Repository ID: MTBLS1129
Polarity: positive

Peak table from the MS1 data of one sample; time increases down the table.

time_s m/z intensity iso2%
238 782.565 5.4e3 -
238 512.517 4.4e3 -
239 651.153 2.4e4 -
239 841.337 1.2e4 -
239 514.933 1.1e4 -
239 797.004 1.0e4 -
239 641.638 9.2e3 -
239 847.515 9.0e3 -
239 721.433 7.2e3 -
239 658.702 6.8e3 -
239 511.525 6.1e3 -
239 521.122 5.2e3 -
239 511.728 4.8e3 -
239 637.389 4.5e3 -
239 649.911 4.0e4 -
239 651.403 3.0e4 -
239 651.147 2.5e4 -
239 860.536 2.0e4 -
239 650.663 2.0e4 -
239 523.740 1.8e4 -
239 524.727 1.6e4 -
239 523.937 1.3e4 -
239 645.904 1.3e4 -
239 523.535 1.2e4 -
239 524.929 1.1e4 -
239 862.189 1.1e4 -
239 651.904 1.1e4 -
239 645.653 8.7e3 -
239 520.332 8.1e3 -
239 520.131 7.1e3 -
239 520.533 6.8e3 -
239 525.521 6.4e3 -
239 521.322 6.2e3 -
239 516.918 5.5e3 -
239 524.138 4.9e3 -
239 525.127 4.6e3 -
239 521.523 4.5e3 -
239 876.865 1.4e4 -
239 524.527 1.4e4 -
239 652.649 1.3e4 -
239 656.658 9.4e3 -
239 688.510 9.3e3 -
239 530.128 8.0e3 -
239 529.925 6.3e3 -
239 525.925 5.7e3 -
239 530.327 5.6e3 -
239 657.901 5.4e3 -
239 657.411 4.9e3 -
239 231.910 4.9e3 -
240 660.917 4.8e4 -
240 662.406 3.9e4 -
240 662.157 3.0e4 -
240 532.543 2.8e4 -
240 875.209 2.8e4 -
240 533.534 2.5e4 -
240 661.669 2.5e4 -
240 532.341 2.3e4 -
240 532.742 2.1e4 -
240 533.332 2.0e4 -
240 533.733 1.7e4 -
240 663.654 1.5e4 -
240 656.911 1.5e4 -
240 662.909 1.3e4 -
240 534.529 1.2e4 -
240 529.138 1.2e4 -
240 532.944 9.2e3 -
240 534.327 9.1e3 -
240 529.337 8.5e3 -
240 528.934 8.3e3 -
240 757.454 7.7e3 -
240 533.933 7.7e3 -
240 786.598 7.0e3 -
240 673.414 4.9e4 -
240 541.348 4.6e4 -
240 542.338 3.9e4 -
240 673.164 3.7e4 -
240 672.678 3.6e4 -
240 889.887 3.5e4 -
240 541.148 3.2e4 -
240 541.548 3.0e4 -
240 542.138 2.9e4 -
240 542.539 2.7e4 -
240 537.943 1.9e4 -
240 891.539 1.8e4 -
240 673.915 1.7e4 -
240 542.739 1.3e4 -
240 538.143 1.2e4 -
240 667.666 1.1e4 -
240 537.740 1.1e4 -
240 538.932 1.1e4 -
240 538.732 9.2e3 -
240 539.134 7.3e3 -
240 538.342 6.0e3 -
240 659.403 5.9e3 -
240 669.157 5.5e3 -
240 542.939 4.4e3 -
240 658.149 4.4e3 -
240 648.396 4.3e3 -
240 549.951 4.6e4 -
240 684.169 4.5e4 -
240 551.344 4.1e4 -
240 550.940 4.0e4 -
240 550.555 2.1e4 -
240 551.545 1.9e4 -
240 546.547 1.7e4 -
240 667.920 1.6e4 -
240 547.736 1.5e4 -
240 674.409 1.4e4 -
240 541.750 1.4e4 -
240 678.671 1.2e4 -
240 547.537 1.2e4 -
240 688.650 9.3e3 -
240 680.162 7.2e3 -
240 551.746 6.7e3 -
240 907.869 6.6e3 -
240 668.420 5.2e3 -
240 675.163 5.0e3 -
240 688.904 4.5e3 -
241 551.142 5.9e4 -
241 550.354 4.9e4 -
241 904.561 4.6e4 -
241 683.682 4.1e4 -
241 552.138 2.4e4 -
241 684.920 2.3e4 -
241 906.216 2.3e4 -
241 678.923 2.2e4 -
241 546.747 2.2e4 -
241 685.667 2.2e4 -
241 552.336 1.5e4 -
241 546.948 1.5e4 -
241 547.938 1.1e4 -
241 572.344 8.9e3 -
241 724.424 8.4e3 -
241 560.547 7.4e3 -
241 563.340 6.9e3 -
241 279.097 4.6e4 -
241 194.154 9.3e3 -
241 231.907 6.7e3 -
241 559.746 6.0e4 -
241 695.427 5.8e4 -
241 919.235 5.4e4 -
241 695.176 4.7e4 -
241 694.688 4.3e4 -
241 559.358 3.3e4 -
241 555.551 3.1e4 -
241 564.154 2.9e4 -
241 920.889 2.5e4 -
241 689.930 2.2e4 -
241 560.349 2.2e4 -
241 555.349 2.2e4 -
241 561.148 2.1e4 -
241 555.753 2.1e4 -
241 556.545 1.8e4 -
241 689.678 1.5e4 -
241 556.342 1.5e4 -
241 556.744 1.2e4 -
241 555.952 1.1e4 -
241 561.343 1.0e4 -
241 550.751 9.0e3 -
241 572.147 8.6e3 -
241 681.415 7.1e3 -
241 699.659 6.9e3 -
241 690.428 6.7e3 -
241 545.335 6.2e3 -
241 926.542 5.7e3 -
241 564.927 5.4e3 -
241 899.561 4.7e3 -
242 705.696 5.7e4 -
242 706.185 5.7e4 -
242 568.161 4.7e4 -
242 577.959 4.6e4 -
242 569.753 4.5e4 -
242 564.356 4.2e4 -
242 935.565 3.8e4 -
242 569.548 3.3e4 -
242 569.157 3.3e4 -
242 564.558 3.3e4 -
242 706.933 3.1e4 -
242 707.681 3.0e4 -
242 700.936 2.9e4 -
242 565.346 2.3e4 -
242 696.674 2.3e4 -
242 565.548 1.9e4 -
242 565.147 1.8e4 -
242 573.564 1.8e4 -
242 589.952 1.6e4 -
242 564.761 1.5e4 -
242 569.352 1.4e4 -
242 937.549 1.3e4 -
242 563.147 1.1e4 -
242 570.730 1.1e4 -
242 701.438 1.1e4 -
242 692.423 9.5e3 -
242 708.182 9.3e3 -
242 565.747 8.8e3 -
242 710.167 7.8e3 -
242 557.743 7.5e3 -
242 937.878 7.4e3 -
242 922.550 6.8e3 -
242 941.220 6.3e3 -
242 562.125 4.8e3 -
242 576.969 5.8e4 -
242 573.163 4.8e4 -
242 950.240 4.4e4 -
242 578.353 3.9e4 -
242 573.362 3.8e4 -
242 717.941 3.8e4 -
242 572.961 3.5e4 -
242 574.153 3.0e4 -
242 711.943 2.8e4 -
242 577.166 2.4e4 -
242 573.952 2.2e4 -
242 574.353 2.1e4 -
242 578.159 1.7e4 -
242 711.692 1.6e4 -
242 566.349 1.6e4 -
242 589.757 1.6e4 -
242 700.682 1.5e4 -
242 578.955 1.4e4 -
242 721.427 1.2e4 -
242 566.549 1.2e4 -
242 956.227 7.7e3 -
242 943.582 7.1e3 -
242 573.731 7.0e3 -
242 719.670 6.5e3 -
242 586.764 5.8e4 -
242 581.968 5.7e4 -
242 964.916 5.2e4 -
242 587.559 5.0e4 -
242 582.168 4.5e4 -
242 728.947 4.4e4 -
242 581.766 4.2e4 -
242 578.756 3.9e4 -
242 722.949 3.6e4 -
242 582.958 3.5e4 -
242 718.685 3.0e4 -
242 583.159 2.6e4 -
242 582.756 2.5e4 -
242 582.367 2.4e4 -
242 598.758 2.1e4 -
242 586.964 1.8e4 -
242 722.696 1.8e4 -
242 571.750 1.5e4 -
242 575.354 1.5e4 -
242 951.893 1.2e4 -
242 571.951 1.2e4 -
242 732.438 1.1e4 -
242 583.357 1.1e4 -
242 970.571 1.0e4 -
242 562.946 1.0e4 -
242 953.871 9.0e3 -
242 713.182 7.7e3 -
242 732.930 7.2e3 -
242 719.916 6.7e3 -
242 279.092 6.1e3 -
243 979.593 5.6e4 -
243 591.762 3.9e4 -
243 729.690 3.8e4 -
243 590.569 3.7e4 -
243 585.971 3.1e4 -
243 733.956 2.9e4 -
243 607.562 2.7e4 -
243 591.172 2.5e4 -
243 580.755 1.7e4 -
243 592.164 1.5e4 -
243 588.353 1.5e4 -
243 734.459 1.2e4 -
243 968.552 1.2e4 -
243 588.138 1.1e4 -
243 714.436 1.1e4 -
243 972.941 9.8e3 -
243 968.879 7.5e3 -
243 970.907 7.2e3 -
243 882.518 6.3e3 -
243 739.955 5.4e4 -
243 590.973 5.3e4 -
243 594.778 3.8e4 -
243 740.694 3.8e4 -
243 591.562 3.2e4 -
243 734.210 2.9e4 -
243 591.962 2.8e4 -
243 740.946 2.8e4 -
243 595.768 2.6e4 -
243 583.958 2.3e4 -
243 607.364 2.1e4 -
243 607.764 2.0e4 -
243 598.565 1.8e4 -
243 733.703 1.8e4 -
243 596.947 1.7e4 -
243 580.554 1.7e4 -
243 584.161 1.7e4 -
243 981.242 1.6e4 -
243 987.604 1.1e4 -
243 982.891 1.0e4 -
243 743.936 1.0e4 -
243 732.176 9.0e3 -
243 741.681 8.7e3 -
243 994.265 5.9e4 -
243 603.584 5.3e4 -
243 600.571 4.6e4 -
243 751.703 4.2e4 -
243 600.771 3.1e4 -
243 604.574 3.1e4 -
243 745.216 2.6e4 -
243 616.370 2.4e4 -
243 616.174 2.3e4 -
243 754.443 1.9e4 -
243 506.316 1.8e4 -
243 997.896 1.7e4 -
243 600.972 1.7e4 -
243 752.201 1.6e4 -
243 743.187 1.6e4 -
243 589.561 1.5e4 -
243 995.919 1.4e4 -
243 597.347 1.3e4 -
243 998.236 1.3e4 -
243 608.951 1.2e4 -
243 605.552 1.2e4 -
243 498.975 1.1e4 -
243 608.183 5.7e4 -
243 599.374 4.7e4 -
243 609.377 4.6e4 -
243 608.783 4.0e4 -
243 609.172 3.9e4 -
243 744.962 3.8e4 -
243 613.377 3.7e4 -
243 762.458 3.4e4 -
243 755.969 3.2e4 -
243 599.980 2.9e4 -
243 598.166 2.5e4 -
243 625.177 2.4e4 -
243 592.764 2.4e4 -
243 598.367 2.3e4 -
243 589.362 2.2e4 -
243 605.966 2.0e4 -
243 625.374 2.0e4 -
243 510.813 2.0e4 -
243 609.773 1.8e4 -
243 510.645 1.8e4 -
243 506.147 1.8e4 -
243 606.151 1.5e4 -
243 752.941 1.2e4 -
243 503.477 1.2e4 -
243 757.204 1.2e4 -
243 505.977 1.0e4 -
243 239.966 1.0e4 -
243 753.189 9.1e3 -
244 761.969 5.6e4 -
244 612.386 5.4e4 -
244 609.574 3.8e4 -
244 513.655 3.8e4 -
244 614.177 3.7e4 -
244 601.572 3.1e4 -
244 513.486 2.4e4 -
244 514.482 2.4e4 -
244 614.755 2.3e4 -
244 607.170 2.2e4 -
244 765.449 2.1e4 -
244 514.313 1.8e4 -
244 765.194 1.8e4 -
244 755.715 1.7e4 -
244 512.997 1.7e4 -
244 511.648 1.7e4 -
244 617.757 1.6e4 -
244 754.189 1.5e4 -
244 756.467 1.3e4 -
244 601.975 1.2e4 -
244 763.693 1.0e4 -
244 618.178 5.3e4 -
244 520.990 4.7e4 -
244 773.715 4.6e4 -
244 622.185 4.4e4 -
244 617.589 4.2e4 -
244 520.823 4.1e4 -
244 618.380 4.0e4 -
244 617.978 3.4e4 -
244 766.973 3.3e4 -
244 610.376 3.1e4 -
244 520.168 3.1e4 -
244 521.821 3.0e4 -
244 518.154 2.9e4 -
244 624.978 2.6e4 -
244 610.575 2.6e4 -
244 633.980 2.5e4 -
244 606.968 2.5e4 -
244 776.457 2.4e4 -
244 767.227 2.4e4 -
244 517.330 2.2e4 -
244 776.199 2.2e4 -
244 521.326 2.1e4 -
244 520.002 1.8e4 -
244 518.984 1.8e4 -
244 774.217 1.7e4 -
244 517.503 1.6e4 -
244 517.160 1.4e4 -
244 618.580 1.4e4 -
244 774.954 1.3e4 -
244 774.702 1.2e4 -
244 625.791 5.4e4 -
244 529.158 5.1e4 -
